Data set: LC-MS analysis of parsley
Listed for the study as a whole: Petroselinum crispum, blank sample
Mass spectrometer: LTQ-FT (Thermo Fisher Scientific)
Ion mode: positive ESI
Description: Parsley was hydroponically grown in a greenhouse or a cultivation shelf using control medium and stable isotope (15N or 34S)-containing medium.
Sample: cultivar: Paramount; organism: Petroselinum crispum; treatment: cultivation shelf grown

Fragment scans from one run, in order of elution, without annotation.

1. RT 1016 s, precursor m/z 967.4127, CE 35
# dominant, 50-100%
948.7485
# minor, 5-20%
775.1979

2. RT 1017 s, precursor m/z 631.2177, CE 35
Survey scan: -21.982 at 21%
# dominant, 50-100%
423.1727, 454.8869, 532.9081
# major, 20-50%
379.2964, 469.2328, 585.0302
# minor, 5-20%
378.2768, 381.0199, 460.1821, 464.4045, 467.1957, 539.1237, 547.2310, 604.3188, 612.0801
# trace, 0-5%
366.7865

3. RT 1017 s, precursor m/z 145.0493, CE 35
# dominant, 50-100%
126.9416
# major, 20-50%
98.9363
# trace, 0-5%
84.9942, 97.0093

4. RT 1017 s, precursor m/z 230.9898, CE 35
# dominant, 50-100%
185.0240, 213.0438
# major, 20-50%
169.0368, 184.1245, 203.1081
# minor, 5-20%
113.8462, 126.9671, 129.9890, 130.9826, 141.9200, 145.0986, 157.9600, 158.9894, 167.9673, 170.9686, 175.1873, 187.0028, 189.9030, 194.8908
# trace, 0-5%
110.8789, 136.9681, 141.0875, 143.1274, 154.8873, 162.9023, 188.8803, 212.0034, 216.2601

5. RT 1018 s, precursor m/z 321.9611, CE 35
# dominant, 50-100%
277.9432
# trace, 0-5%
231.9379, 260.0372, 304.0547

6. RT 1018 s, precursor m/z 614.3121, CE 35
# dominant, 50-100%
391.8108, 419.8568, 437.7787
# major, 20-50%
289.9829, 356.2988, 435.8406, 451.4025, 452.1563, 479.3004, 540.6065, 552.3632, 569.6053, 577.4573, 596.0610
# minor, 5-20%
269.0823, 353.1506, 406.0118, 433.2319, 481.8671

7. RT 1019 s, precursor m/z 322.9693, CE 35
# dominant, 50-100%
260.9540, 304.9400
# major, 20-50%
233.0025, 277.0269, 286.9841
# minor, 5-20%
279.0402
# trace, 0-5%
188.9851, 206.9478, 248.9879, 262.9748

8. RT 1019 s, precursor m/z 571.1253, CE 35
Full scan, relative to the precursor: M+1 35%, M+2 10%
# dominant, 50-100%
395.1370
# major, 20-50%
362.9820, 378.9962, 553.2134
# minor, 5-20%
241.2457, 304.7595, 347.1162, 372.9576, 389.1435, 428.6675, 437.0641, 524.9380, 527.0878
# trace, 0-5%
213.0760, 274.0994, 283.2673, 291.0337, 319.2766, 346.2137, 361.2325, 362.1476, 366.9535, 396.4094, 406.8999, 438.8844, 467.1450

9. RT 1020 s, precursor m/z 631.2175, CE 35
# dominant, 50-100%
423.2169, 439.3163, 454.9855, 533.0675
# major, 20-50%
380.9235, 419.4870, 451.0947, 454.0220, 456.6733, 469.1586, 497.3260, 559.4012
# minor, 5-20%
360.9709, 370.8727, 411.2260, 424.1038, 449.9845, 462.3074, 496.0505, 501.2969, 587.1990, 613.0439
# trace, 0-5%
417.2538

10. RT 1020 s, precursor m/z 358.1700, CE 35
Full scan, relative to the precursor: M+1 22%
# dominant, 50-100%
324.7661, 342.8635
# minor, 5-20%
127.0611, 162.8976, 180.0194, 289.0481, 296.7470, 306.3781, 307.0495, 341.2536
# trace, 0-5%
144.9117, 197.8798, 271.0399, 272.1355, 294.2328, 323.2385, 341.9614

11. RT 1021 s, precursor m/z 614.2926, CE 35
# dominant, 50-100%
392.1003, 421.9764, 438.1499, 479.9892, 481.0551
# major, 20-50%
331.9424, 431.4378, 436.1083, 464.8583, 483.4143, 595.8001
# minor, 5-20%
259.1882, 334.0836, 362.1070, 388.1259, 397.2294, 405.9201, 484.2136, 484.8969, 487.7786, 578.3172

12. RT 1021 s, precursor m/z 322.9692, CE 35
# dominant, 50-100%
260.9579, 305.0172
# major, 20-50%
232.9674, 276.9132, 286.9890
# minor, 5-20%
262.9566, 279.0362
# trace, 0-5%
188.9089, 206.9977, 217.0082, 278.0061, 303.9182

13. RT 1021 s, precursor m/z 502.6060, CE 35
# dominant, 50-100%
294.1738, 367.0659, 367.9844
# major, 20-50%
398.0819, 484.2118, 485.0681
# minor, 5-20%
248.0736, 293.2567, 309.7609, 321.0566, 322.1857, 324.7781, 339.3696, 356.2030, 365.9425, 369.0290, 404.3748, 428.5085, 455.8988
# trace, 0-5%
170.1678, 244.1871, 323.3142, 329.9083, 348.8606, 438.2807, 458.5411, 482.8571

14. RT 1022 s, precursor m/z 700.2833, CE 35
# dominant, 50-100%
431.6798, 490.9659, 587.1346
# major, 20-50%
491.8253, 511.1011, 609.4314, 612.8216, 682.3015

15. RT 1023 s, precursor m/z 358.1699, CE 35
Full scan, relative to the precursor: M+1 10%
# dominant, 50-100%
324.9474, 342.9369
# minor, 5-20%
180.0753, 198.1735, 289.1466, 296.9339, 306.7613, 323.9253, 342.0441
# trace, 0-5%
127.0703, 145.1127, 163.0882, 258.2157, 259.0768, 271.2840, 277.0866, 294.2356, 295.7044, 316.2001

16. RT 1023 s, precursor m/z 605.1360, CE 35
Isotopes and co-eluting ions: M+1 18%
# dominant, 50-100%
397.0981
# trace, 0-5%
471.1136

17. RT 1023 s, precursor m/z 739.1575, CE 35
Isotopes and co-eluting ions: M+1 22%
# dominant, 50-100%
536.3257
# major, 20-50%
397.0541, 531.3488, 558.9332, 611.3024, 641.1500, 720.9495
# minor, 5-20%
439.2156, 516.7121, 556.9889, 563.0320, 577.2363, 623.0799, 677.0829

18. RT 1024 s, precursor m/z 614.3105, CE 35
# dominant, 50-100%
438.1237, 569.2842
# major, 20-50%
428.8961, 435.8846, 482.3792, 596.4218, 597.2861
# minor, 5-20%
323.2553, 358.3068, 362.1593, 373.2111, 410.1060, 421.6505, 424.4374, 461.8811, 478.9356, 480.2371, 485.2653, 502.3060, 515.7556, 524.2023, 552.2991, 567.8771, 595.7319
# trace, 0-5%
549.9343

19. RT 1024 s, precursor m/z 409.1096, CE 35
# dominant, 50-100%
391.0406
# major, 20-50%
363.0228
# minor, 5-20%
246.9678, 261.0398, 275.0894, 303.9243, 319.0188, 345.1361
# trace, 0-5%
131.0783, 235.1667, 263.0900, 280.2991, 300.7575, 305.3210, 320.8951, 329.1550, 331.7708, 347.1149, 348.8735, 350.6992, 379.1098

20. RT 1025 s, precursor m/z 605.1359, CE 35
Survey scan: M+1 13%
# dominant, 50-100%
397.1216
# minor, 5-20%
471.0591
# trace, 0-5%
544.9953

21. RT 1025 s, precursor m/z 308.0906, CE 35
# dominant, 50-100%
178.9759
# major, 20-50%
161.9791
# minor, 5-20%
233.0813, 290.0435
# trace, 0-5%
143.8932

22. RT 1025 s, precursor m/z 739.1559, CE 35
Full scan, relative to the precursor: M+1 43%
# dominant, 50-100%
552.6033, 561.0391, 642.7216
# major, 20-50%
438.9633, 606.0129, 707.2957
# minor, 5-20%
388.2446, 535.1672, 640.9820

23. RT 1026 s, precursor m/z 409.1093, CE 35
# dominant, 50-100%
363.0277, 391.0659
# minor, 5-20%
247.1179, 260.8789, 262.9676, 275.0385, 293.1162, 305.0383, 319.0587, 321.1189, 346.8573, 349.0121, 373.0824
# trace, 0-5%
204.0780, 228.9813, 234.9970, 245.0228, 273.1318, 307.2733, 309.2343, 310.8660, 325.1586, 329.1948, 340.4016, 344.9372, 365.1334, 380.9381, 389.1627

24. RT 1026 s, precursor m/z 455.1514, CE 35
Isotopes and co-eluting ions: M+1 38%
# dominant, 50-100%
437.0572
# minor, 5-20%
349.1305, 393.0580, 419.1036
# trace, 0-5%
320.9565, 351.0056

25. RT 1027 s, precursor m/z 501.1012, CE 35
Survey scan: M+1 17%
# dominant, 50-100%
293.1557, 367.1082
# minor, 5-20%
307.0207, 308.1851, 309.1595, 321.0881, 365.1118, 372.0473, 397.1644, 483.0034
# trace, 0-5%
247.2125, 248.9143, 252.2748, 279.1116, 289.0638, 325.2339, 328.1998, 337.1860, 353.2978, 357.1643, 369.1137, 380.9256, 385.3733, 455.3651

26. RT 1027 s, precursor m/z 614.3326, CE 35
# dominant, 50-100%
438.0867
# minor, 5-20%
282.1321, 318.0197, 332.2192, 365.1970, 394.3840, 406.1757, 408.0220, 425.3343, 433.9767, 476.2139, 479.9980, 517.1809, 553.7519, 596.3091
# trace, 0-5%
255.9285, 291.3323, 361.9677, 362.9420, 392.2322, 405.2224, 432.2421, 441.8719, 453.2678, 552.2427, 568.0729

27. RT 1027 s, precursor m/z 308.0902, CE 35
# dominant, 50-100%
179.0270
# major, 20-50%
161.9625
# minor, 5-20%
233.1415, 290.1505
# trace, 0-5%
143.9218

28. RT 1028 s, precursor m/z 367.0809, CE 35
# dominant, 50-100%
218.9323, 321.1030
# minor, 5-20%
170.1176, 188.1300, 276.9193, 279.0484, 302.9299, 323.0101, 349.0801
# trace, 0-5%
179.0629, 185.0336, 204.1587, 235.0660, 263.0117, 284.9958, 304.9707, 307.1507, 331.0878, 348.1232

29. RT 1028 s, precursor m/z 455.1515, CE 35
# dominant, 50-100%
437.0799
# minor, 5-20%
349.0512, 393.1082, 419.1927
# trace, 0-5%
263.0350, 307.0747, 321.0903, 351.1771, 366.9367, 391.1137, 409.1167

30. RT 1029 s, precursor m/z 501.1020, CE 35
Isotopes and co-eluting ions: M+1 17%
# dominant, 50-100%
293.0040, 366.9450
# major, 20-50%
397.0105
# minor, 5-20%
306.9325, 320.8906, 339.3138, 365.2224, 381.1809, 455.0439, 477.7751, 482.9643
# trace, 0-5%
177.0765, 203.0739, 275.1932, 283.3242, 328.0386, 355.2086, 357.4006, 368.4466, 369.1618, 372.4593, 403.4479, 413.4419, 434.2654, 464.6758, 481.1011

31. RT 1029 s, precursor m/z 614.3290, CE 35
# dominant, 50-100%
437.9383, 452.1855
# major, 20-50%
271.0681, 479.6724, 553.2141, 568.4108
# minor, 5-20%
179.8123, 186.9304, 271.9348, 390.0638, 392.0173, 420.0952, 421.7231, 433.8905, 437.0510, 439.3054, 446.0712, 457.3682, 480.5310, 481.7267, 494.0573, 498.0707, 511.7432, 535.1983, 596.9255
# trace, 0-5%
362.2483

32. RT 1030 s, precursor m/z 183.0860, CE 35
# dominant, 50-100%
147.0498, 164.9792
# major, 20-50%
141.9811
# minor, 5-20%
111.0397, 128.9753, 141.0453
# trace, 0-5%
69.0234, 98.9924, 123.0177, 137.0228, 154.9840, 166.0761

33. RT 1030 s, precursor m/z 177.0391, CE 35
# dominant, 50-100%
140.9292
# minor, 5-20%
95.0327, 128.9461, 158.8793

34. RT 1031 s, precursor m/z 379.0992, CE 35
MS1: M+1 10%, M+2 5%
# dominant, 50-100%
361.0456
# major, 20-50%
180.8702, 242.9804, 333.2018
# minor, 5-20%
182.1483, 216.0616, 231.0681, 245.0425, 246.9430, 254.9884, 263.2797, 270.8810, 272.2091, 284.0214, 288.3235, 289.1768, 313.3279, 316.7119, 338.2790, 351.1166, 361.7028, 369.6585
# trace, 0-5%
186.1488, 290.0238, 291.1625, 299.3600, 315.1246, 364.0623

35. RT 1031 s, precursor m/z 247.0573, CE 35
# dominant, 50-100%
229.0186
# major, 20-50%
201.1007, 232.1107
# minor, 5-20%
148.0461, 156.0805, 175.0467, 186.9939, 211.2614, 219.1100, 228.1625
# trace, 0-5%
118.0366, 129.0708, 152.8526, 167.0227, 169.0759, 173.0994, 184.9357, 189.1300, 205.0624, 238.2971

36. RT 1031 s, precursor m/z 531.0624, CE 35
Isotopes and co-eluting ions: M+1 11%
# dominant, 50-100%
397.1729
# minor, 5-20%
276.9857, 306.9652, 336.9803, 369.1516
# trace, 0-5%
308.9936, 351.0641, 360.3448, 394.9911, 512.9686

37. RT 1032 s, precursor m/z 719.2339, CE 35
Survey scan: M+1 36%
# dominant, 50-100%
472.1022, 585.8276, 588.3053
# major, 20-50%
391.0590, 425.1693
# minor, 5-20%
405.8634, 616.0234

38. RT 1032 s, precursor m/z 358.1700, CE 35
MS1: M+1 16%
# dominant, 50-100%
294.8568, 295.9640
# major, 20-50%
259.1911, 259.9772
# minor, 5-20%
163.1120, 209.2486, 209.9708, 233.2882, 258.1680, 264.1598, 269.0214, 271.1274, 313.0908, 315.2734, 339.0046
# trace, 0-5%
105.9216, 114.8416, 116.1426, 132.8528, 178.8715, 225.0616, 226.9096, 250.9977, 254.7218, 277.7422, 299.0558, 311.2846, 352.1174

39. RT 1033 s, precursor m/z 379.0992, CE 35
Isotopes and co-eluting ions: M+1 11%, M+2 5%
# dominant, 50-100%
360.9645
# major, 20-50%
180.8448, 231.0565, 247.0699
# minor, 5-20%
162.1337, 243.0042, 253.1790, 263.1179, 264.8296, 271.9641, 276.3048, 280.8276, 284.9476, 288.1265, 289.0214, 290.8253, 307.0287, 312.9364, 314.2197, 333.1691, 334.8690, 342.9749, 358.8794, 370.1200
# trace, 0-5%
132.9747, 279.1601, 351.1169, 357.2278

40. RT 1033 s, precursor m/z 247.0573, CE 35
# dominant, 50-100%
201.0680, 228.9576
# major, 20-50%
232.0697
# minor, 5-20%
126.9142
# trace, 0-5%
85.9594, 120.8488, 156.0213, 156.9997, 172.9538, 175.0140, 205.1958, 210.8831, 229.9002

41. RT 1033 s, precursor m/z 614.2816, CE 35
# dominant, 50-100%
392.3662, 438.2495, 454.3730
# major, 20-50%
289.2020, 355.1868, 362.1403, 404.9060, 434.0248, 481.2422, 523.3754, 547.0791, 552.8528
# minor, 5-20%
271.8917, 276.9813, 479.8083, 549.6146, 556.2564

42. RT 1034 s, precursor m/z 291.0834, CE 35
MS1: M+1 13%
# dominant, 50-100%
273.0966
# major, 20-50%
245.1422
# minor, 5-20%
145.8863, 175.0721, 187.9956, 202.9118, 204.9857, 213.0282, 215.0738, 229.0003, 230.8393, 247.1711, 255.1422, 272.2451, 281.8483
# trace, 0-5%
176.9636, 189.0193, 191.0581, 192.8107, 198.8521, 200.2007, 200.9814, 219.0429, 226.9804, 243.2556, 248.1432, 254.2639, 278.1030

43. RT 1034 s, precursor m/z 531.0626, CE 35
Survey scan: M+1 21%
# dominant, 50-100%
397.0969
# minor, 5-20%
277.1017, 306.9406, 368.9317
# trace, 0-5%
308.9419, 337.0444, 350.9352

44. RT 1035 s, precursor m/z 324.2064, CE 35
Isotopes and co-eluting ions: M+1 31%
# dominant, 50-100%
268.1578
# trace, 0-5%
212.1378, 220.1531

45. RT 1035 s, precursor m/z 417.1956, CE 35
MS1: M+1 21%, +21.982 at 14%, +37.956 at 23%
# dominant, 50-100%
399.2286
# major, 20-50%
242.7633, 283.1117, 301.0479, 343.1778, 355.2836, 357.6719, 371.3152, 373.0335, 374.3410, 376.1031, 380.4691, 397.1363
# minor, 5-20%
124.0677, 209.0659, 241.0009, 269.1042, 276.9843, 286.0875, 295.2588, 311.1664, 326.2542, 356.1409, 365.6816, 369.2281, 389.1897, 395.1825, 400.1580

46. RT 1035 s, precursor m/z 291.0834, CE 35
# dominant, 50-100%
272.9788
# major, 20-50%
229.0753, 245.0653
# minor, 5-20%
175.0152, 201.0038, 218.9049, 231.2761, 254.9390, 261.1726, 263.0224, 268.0282
# trace, 0-5%
127.9487, 129.0895, 130.0092, 146.1368, 146.9795, 157.1471, 195.0700, 216.0941, 221.1902, 243.1603, 244.1623, 247.0348, 247.8120, 248.9640, 264.3018, 276.0387, 281.8285

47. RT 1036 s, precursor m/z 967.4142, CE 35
# dominant, 50-100%
790.8177
# major, 20-50%
671.3375, 770.9331
# minor, 5-20%
625.0147

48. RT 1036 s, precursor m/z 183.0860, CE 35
# dominant, 50-100%
146.9845, 164.9508
# major, 20-50%
141.9763
# minor, 5-20%
111.0491, 129.0109, 141.0401, 159.9128, 166.0403
# trace, 0-5%
68.9925, 99.0254, 104.9613, 123.1138, 127.0579, 137.0191, 139.1128, 155.0881

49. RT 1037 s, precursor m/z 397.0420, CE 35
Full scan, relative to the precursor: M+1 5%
# dominant, 50-100%
262.9051, 306.8999, 335.1634, 350.9564, 378.9654
# major, 20-50%
248.9336, 260.9793, 280.9584
# minor, 5-20%
273.0145, 289.0704, 309.0169, 361.0638
# trace, 0-5%
217.0163, 235.0690, 277.0978, 279.0731, 291.0199, 315.0571, 319.0848, 332.9233, 337.1210, 353.0756, 360.3482, 366.0838

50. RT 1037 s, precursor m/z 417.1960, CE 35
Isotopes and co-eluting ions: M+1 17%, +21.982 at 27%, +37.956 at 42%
# dominant, 50-100%
329.0783, 370.9513, 372.1006, 374.3371, 398.7281, 399.3635
# major, 20-50%
243.1805, 302.2624, 325.0887, 336.2213, 355.1445, 373.0949, 376.3709, 394.9908
# minor, 5-20%
132.9980, 173.0458, 209.9291, 216.2192, 258.2271, 301.1352, 313.2051, 319.0715, 326.2232, 340.3602, 375.1932, 385.2221, 386.2219, 400.3501

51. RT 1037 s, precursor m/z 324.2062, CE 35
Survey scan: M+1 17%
# dominant, 50-100%
268.1631
# trace, 0-5%
212.1176, 220.0575
